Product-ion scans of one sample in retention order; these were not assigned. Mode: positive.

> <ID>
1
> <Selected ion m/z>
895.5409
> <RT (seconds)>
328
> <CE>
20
    Peak m/z         Int.
-------------------------
     616.243          100
     556.224           93
     615.241           80
     555.223           62
     557.224           50
     617.244           50
     895.541           41
     584.220           23
     614.235           21
     583.214           16
     558.228           14
     618.246           14
     585.219           14
     893.540           11
     482.188            5

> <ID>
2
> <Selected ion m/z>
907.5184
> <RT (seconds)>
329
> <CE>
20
    Peak m/z         Int.
-------------------------
     629.225          100
     630.206           40
     907.529           31
     631.229           28
     630.235           28
     601.230           16
     631.203            8
     631.258            7
     600.198            6
     632.229            6
     597.185            6
     602.224            5
     608.783            4

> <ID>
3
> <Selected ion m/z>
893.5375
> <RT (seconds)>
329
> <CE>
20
    Peak m/z         Int.
-------------------------
     615.241          100
     555.223           92
     614.236           75
     616.242           55
     893.539           53
     556.227           47
     583.218           22
     557.224           20
     617.242           20
     584.219           11
     481.187            7
     585.218            5
     582.217            4

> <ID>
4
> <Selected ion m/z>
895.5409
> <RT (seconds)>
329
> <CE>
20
    Peak m/z         Int.
-------------------------
     556.226          100
     616.242           99
     615.240           86
     555.225           61
     617.245           50
     557.226           46
     895.544           40
     614.234           19
     583.215           16
     584.223           16
     558.224           15
     585.222           13
     618.248           12
     584.197            9
     893.541            9
     834.528            5
     482.196            4
     483.199            4

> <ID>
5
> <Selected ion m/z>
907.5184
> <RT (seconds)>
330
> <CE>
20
    Peak m/z         Int.
-------------------------
     629.228          100
     630.240           51
     631.230           34
     907.523           33
     630.215           29
     601.227           22
     602.229           19
     629.197           18
     597.193           12
     631.206           10
     524.221            9
     598.173            9
     497.189            8
     598.210            6
     604.258            6
     570.209            6
     632.232            5
     603.226            5

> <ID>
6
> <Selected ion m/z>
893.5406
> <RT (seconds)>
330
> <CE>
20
    Peak m/z         Int.
-------------------------
     615.241          100
     555.222           93
     614.238           76
     616.244           54
     893.539           50
     556.226           44
     583.220           22
     617.241           20
     557.227           17
     584.222           10
     481.189            7

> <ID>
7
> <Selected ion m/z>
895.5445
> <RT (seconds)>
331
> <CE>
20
    Peak m/z         Int.
-------------------------
     616.245          100
     556.222           82
     615.254           56
     555.222           52
     895.551           50
     617.246           48
     615.229           44
     557.222           39
     584.221           24
     614.238           19
     557.242           18
     583.216           17
     618.253           12
     558.231           11
     893.537            8
     585.233            6
     834.530            6

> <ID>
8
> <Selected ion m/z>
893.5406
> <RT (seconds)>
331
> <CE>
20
    Peak m/z         Int.
-------------------------
     615.240          100
     555.224           89
     614.236           78
     556.223           50
     616.244           47
     893.541           44
     583.222           25
     617.242           24
     557.221           19
     584.223           11
     481.180            7
     476.473            6
     557.198            6
     585.214            6
     591.348            5
     582.211            5
     556.158            4

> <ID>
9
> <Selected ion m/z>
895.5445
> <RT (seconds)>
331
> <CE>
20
    Peak m/z         Int.
-------------------------
     616.241          100
     556.228           90
     617.247           64
     615.228           52
     895.536           52
     555.226           49
     615.256           43
     557.224           42
     614.232           23
     584.218           14
     585.215           11
     583.204           10
     893.505           10
     618.225            8
     558.200            7
     481.184            6
     618.260            5
     587.059            5

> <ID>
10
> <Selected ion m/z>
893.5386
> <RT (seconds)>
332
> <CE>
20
    Peak m/z         Int.
-------------------------
     555.225          100
     615.245           88
     556.225           41
     616.235           39
     614.244           38
     614.217           25
     893.527           20
     583.222           19
     616.257           18
     557.228           14
     617.229            9
     366.822            8
     617.262            8
     602.518            7
     558.227            7
     481.180            7
     556.255            6
     557.202            5

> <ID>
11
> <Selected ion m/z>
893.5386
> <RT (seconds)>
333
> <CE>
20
    Peak m/z         Int.
-------------------------
     615.242          100
     614.235           69
     616.239           59
     893.549           50
     555.209           49
     556.221           43
     555.240           38
     455.209           26
     537.228           23
     583.217           23
     617.258           19
     481.175           19
     557.226           15
     556.242           13
     615.607           11
     425.787            7
     543.217            6
     514.174            5

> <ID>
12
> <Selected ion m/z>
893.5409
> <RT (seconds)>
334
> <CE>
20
    Peak m/z         Int.
-------------------------
     615.247          100
     555.225           68
     614.232           46
     556.240           32
     893.547           28
     616.246           26
     556.220           24
     583.230           20
     614.263           16
     556.194           14
     617.242           12
     584.228           12
     555.186           10
     557.235            9
     616.221            9
     583.203            9
     558.225            9
     481.179            8

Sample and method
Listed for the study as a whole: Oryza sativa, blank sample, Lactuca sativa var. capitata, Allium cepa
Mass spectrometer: Waters Xevo G2 Q-Tof
Sample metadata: organism: Zea mays subsp. Mays; growth med: soil (promix and vermiculite); tissue: leaf, stem; cultivar: Superior corn
Study: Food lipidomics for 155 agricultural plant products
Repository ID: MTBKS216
